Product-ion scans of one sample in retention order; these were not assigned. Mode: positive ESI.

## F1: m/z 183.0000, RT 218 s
111.041/300; 123.077/487; 125.001/101; 136.991/44; 139.070/220; 139.834/63; 145.113/149; 153.991/47; 157.897/90; 159.875/153; 163.121/999; 164.131/142; 164.995/409

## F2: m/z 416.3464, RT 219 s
168.020/131; 211.002/72; 252.996/251; 254.110/47; 271.029/999; 272.026/117; 338.123/105; 355.064/45; 356.068/647; 357.074/64; 396.356/42; 397.172/54; 398.057/183; 399.112/111; 400.082/57

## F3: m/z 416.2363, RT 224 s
168.044/270; 210.995/68; 253.017/60; 254.048/88; 271.017/999; 272.008/83; 288.950/52; 296.142/106; 338.042/140; 356.039/512; 357.065/140; 372.015/56; 398.109/496; 399.120/93; 400.114/45; 412.950/41

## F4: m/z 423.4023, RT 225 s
171.104/103; 199.092/84; 309.200/59; 387.186/824; 388.153/178; 405.150/999; 406.155/215

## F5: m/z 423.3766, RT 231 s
199.053/67; 387.156/609; 388.189/101; 405.182/999; 406.165/174

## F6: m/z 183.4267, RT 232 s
111.048/157; 113.866/63; 119.866/78; 121.041/61; 123.003/159; 139.073/172; 141.888/90; 142.834/56; 145.084/61; 147.116/50; 153.139/164; 156.959/74; 160.146/45; 161.881/57; 163.026/999; 163.803/45; 165.053/212; 168.147/79

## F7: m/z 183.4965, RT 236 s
113.135/73; 117.058/79; 120.871/76; 135.099/88; 137.056/64; 138.022/68; 139.130/191; 139.844/61; 148.022/62; 163.080/999; 164.034/229; 165.003/322; 165.872/98

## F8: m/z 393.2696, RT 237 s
148.956/555; 211.044/312; 250.170/249; 267.159/429; 268.140/348; 269.183/485; 279.960/221; 300.014/812; 335.182/204; 349.043/210; 361.047/200; 363.972/299; 373.250/402; 374.140/999; 374.802/287; 375.116/808; 376.078/529; 377.111/199

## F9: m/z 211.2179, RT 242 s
114.018/91; 134.115/348; 138.118/999; 147.115/173; 155.086/494; 163.140/359; 166.116/137; 166.968/134; 170.885/237; 177.131/233; 178.959/92; 181.014/257; 183.091/766; 192.047/310; 193.084/117; 193.994/165

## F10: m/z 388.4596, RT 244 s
353.167/48; 370.132/105; 371.145/999; 372.168/244

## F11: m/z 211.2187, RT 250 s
111.106/206; 125.053/176; 130.897/81; 133.030/132; 134.928/104; 137.142/144; 138.027/135; 147.124/234; 150.088/138; 161.084/191; 164.959/106; 168.053/102; 175.038/218; 191.111/999; 192.100/173; 193.031/345; 193.959/83; 194.244/109

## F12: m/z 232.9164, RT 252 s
132.084/325; 143.036/190; 145.003/143; 153.077/999; 156.974/196; 160.959/151; 163.138/209; 175.147/227; 190.970/169; 198.897/340; 200.991/165; 201.995/316; 204.085/166; 212.956/521; 213.234/589; 214.954/228; 215.119/145; 216.866/162

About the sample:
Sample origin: Fungi
MS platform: amaZon X
Preparation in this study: Crude extracts of fungal strains in pure culture analysed by UPLC-ESI-MS/MS on an amaZon X ion trap.
Study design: Crude extracts of many fungal strains isolated from plant root endosphere were profiled by UPLC-ESI-MS/MS for chemotaxonomy. Each run is a different strain in pure culture.
Setting: root endosphere isolate
Material: crude extract of pure fungal culture
Method: UPLC-ESI-MS/MS, amaZon X
Data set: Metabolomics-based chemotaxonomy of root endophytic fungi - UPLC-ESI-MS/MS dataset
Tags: Endophytes, Fungi
